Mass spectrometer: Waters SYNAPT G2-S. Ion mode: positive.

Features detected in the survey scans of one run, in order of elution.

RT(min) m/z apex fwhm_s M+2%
0.49 911.277 2.7e2 19 -
0.52 98.962 2.1e2 21 -
0.56 332.962 2.6e2 30 -
0.56 145.011 2.5e2 66 -
0.56 282.856 2.3e2 13 -
0.56 372.074 1.5e2 13 -
0.59 614.199 3.0e2 15 -
0.59 166.088 2.9e2 23 -
0.59 297.051 2.6e2 55 -
0.59 237.083 2.4e2 61 -
0.62 261.135 3.1e2 64 -
0.62 102.969 3.0e2 120 -
0.62 267.004 2.4e2 11 -
0.62 163.101 2.1e2 49 -
0.65 243.291 2.3e2 22 -
0.65 544.918 2.3e2 17 -
0.65 663.469 1.9e2 18 -
0.65 182.114 1.7e2 28 -
0.65 298.828 1.7e2 36 -
0.65 170.100 1.5e2 15 -
0.71 224.896 3.1e2 62 -
0.71 148.089 2.4e2 26 -
0.71 631.126 2.1e2 15 -
0.71 948.312 2.0e2 23 -
0.71 520.146 1.9e2 40 -
0.71 829.686 1.4e2 19 -
0.74 127.001 2.3e2 32 -
0.74 112.088 2.2e2 26 -
0.74 273.172 2.1e2 57 -
0.74 560.892 2.1e2 43 -
0.74 177.131 2.0e2 30 -
0.78 83.086 2.5e2 34 -
0.78 855.186 2.4e2 34 -
0.81 706.145 2.9e2 24 -
0.81 368.431 2.5e2 51 -
0.81 114.895 2.4e2 113 -
0.81 342.026 2.0e2 44 -
0.84 773.250 3.1e2 42 -
0.84 715.173 3.0e2 38 -
0.84 301.083 2.9e2 13 -
0.84 949.305 2.8e2 20 -
0.84 202.184 2.8e2 73 -
0.84 177.115 2.6e2 34 -
0.84 199.183 2.6e2 36 -
0.84 256.267 2.4e2 22 -
0.84 853.188 2.3e2 20 -
0.84 159.010 1.9e2 13 -
0.90 149.084 2.9e2 11 -
0.90 699.232 2.7e2 59 -
0.90 159.972 2.6e2 17 -
0.90 927.207 2.6e2 42 -
0.90 136.088 2.1e2 58 -
0.90 875.274 1.9e2 22 -
0.90 577.137 1.8e2 30 -
0.90 414.277 1.7e2 30 -
0.93 128.119 2.6e2 36 -
0.93 505.116 2.4e2 28 -
0.93 133.066 2.0e2 22 -
0.96 707.143 2.4e2 56 -
0.96 98.962 2.3e2 21 -
1.00 266.881 2.9e2 22 -
1.00 325.849 2.7e2 62 -
1.00 731.155 2.6e2 13 -
1.00 1001.224 1.7e2 38 -
1.03 837.253 3.1e2 34 -
1.03 197.132 1.6e2 40 -
1.06 571.610 3.1e2 15 -
1.06 125.083 2.6e2 61 -
1.06 501.289 2.5e2 13 -
1.06 312.369 2.2e2 30 -
1.06 1003.216 1.3e2 17 -
1.12 700.231 2.3e2 18 -
1.12 283.054 2.3e2 38 -
1.15 706.139 2.8e2 20 -
1.15 780.166 2.8e2 94 -
1.15 408.368 2.6e2 28 -
1.15 282.060 2.0e2 36 -
1.15 544.914 1.5e2 11 -
1.15 149.062 1.5e2 15 -
1.18 429.246 3.1e2 24 -
1.18 542.576 2.7e2 59 -
1.18 207.035 2.6e2 19 -
1.18 166.088 2.2e2 22 -
1.18 528.521 1.7e2 17 -
1.22 327.387 3.0e2 24 -
1.22 431.094 2.4e2 47 -
1.22 138.103 2.2e2 22 -
1.25 80.949 3.0e2 38 -
1.28 774.247 2.2e2 18 -
1.28 1151.263 1.3e2 17 -
1.34 422.480 3.1e2 40 -
1.34 837.262 2.5e2 13 -
1.34 144.985 2.3e2 24 -
1.34 472.461 1.8e2 36 -
1.37 159.068 2.5e2 28 -
1.37 497.243 2.0e2 15 -
1.40 515.243 3.0e2 42 -
1.40 402.358 2.9e2 26 -
1.40 221.088 2.8e2 64 -
1.40 282.855 2.3e2 17 -
